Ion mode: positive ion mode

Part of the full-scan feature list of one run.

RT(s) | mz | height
989 | 339.349 | 1.0e1
989 | 476.410 | 9.1e0
989 | 715.190 | 8.1e0
989 | 100.084 | 6.7e0
990 | 596.610 | 4.2e1
990 | 624.209 | 3.2e1
990 | 536.508 | 2.9e1
990 | 510.504 | 2.5e1
990 | 613.539 | 2.1e1
990 | 521.491 | 2.0e1
990 | 142.103 | 9.7e0
990 | 456.438 | 9.1e0
990 | 382.318 | 8.1e0
990 | 555.572 | 2.5e1
990 | 509.478 | 1.3e1
990 | 284.919 | 6.1e0
991 | 550.526 | 4.1e1
991 | 646.629 | 3.9e1
991 | 102.127 | 3.7e1
991 | 560.515 | 2.6e1
991 | 573.514 | 1.9e1
991 | 531.470 | 1.5e1
991 | 443.329 | 1.4e1
991 | 226.949 | 1.1e1
991 | 478.426 | 1.0e1
991 | 547.498 | 2.3e1
991 | 250.179 | 1.6e1
991 | 530.465 | 8.1e0
992 | 569.591 | 1.9e1
992 | 558.522 | 1.5e1
992 | 338.348 | 4.2e1
992 | 146.984 | 4.1e1
992 | 562.527 | 3.3e1
992 | 587.525 | 2.9e1
992 | 672.639 | 2.5e1
992 | 245.879 | 6.1e0
993 | 662.648 | 3.5e1
993 | 612.531 | 2.4e1
993 | 624.192 | 1.7e1
993 | 649.633 | 1.7e1
993 | 721.581 | 1.7e1
993 | 528.421 | 9.3e0
993 | 515.431 | 9.1e0
993 | 577.544 | 3.3e1
993 | 512.512 | 2.1e1
993 | 635.626 | 2.1e1
993 | 599.533 | 1.9e1
993 | 666.580 | 1.7e1
993 | 111.520 | 1.2e1
994 | 576.556 | 3.9e1
994 | 413.268 | 2.4e1
994 | 585.497 | 1.9e1
994 | 507.471 | 1.1e1
994 | 112.515 | 8.1e0
994 | 550.535 | 4.3e1
994 | 139.993 | 2.3e1
994 | 556.579 | 1.6e1
994 | 572.503 | 1.5e1
994 | 331.223 | 7.1e0
995 | 562.538 | 3.9e1
995 | 632.606 | 3.4e1
995 | 591.554 | 2.6e1
995 | 496.481 | 1.9e1
995 | 171.149 | 1.2e1
995 | 338.342 | 4.6e1
995 | 630.602 | 2.8e1
995 | 573.506 | 2.6e1
995 | 184.990 | 2.5e1
995 | 158.968 | 1.1e1
995 | 113.012 | 7.1e0
996 | 648.640 | 4.0e1
996 | 559.484 | 2.5e1
996 | 665.657 | 1.9e1
996 | 729.730 | 7.5e0
996 | 355.284 | 6.0e0
996 | 508.478 | 2.3e1
996 | 534.487 | 2.2e1
996 | 647.618 | 2.2e1
996 | 520.492 | 2.1e1
996 | 523.497 | 1.8e1
996 | 170.096 | 1.6e1
997 | 637.651 | 2.9e1
997 | 540.532 | 2.8e1
997 | 182.963 | 8.2e0
998 | 535.497 | 2.0e1
998 | 517.451 | 1.1e1
998 | 543.478 | 1.0e1
998 | 493.431 | 1.0e1
998 | 624.524 | 9.1e0
998 | 581.586 | 2.6e1
998 | 661.642 | 2.1e1
998 | 587.525 | 1.9e1
998 | 490.442 | 1.2e1
998 | 149.928 | 9.1e0
999 | 182.194 | 3.3e1
999 | 567.561 | 2.6e1
999 | 561.495 | 1.9e1
999 | 703.696 | 1.4e1
999 | 422.335 | 2.7e1
999 | 139.991 | 1.4e1
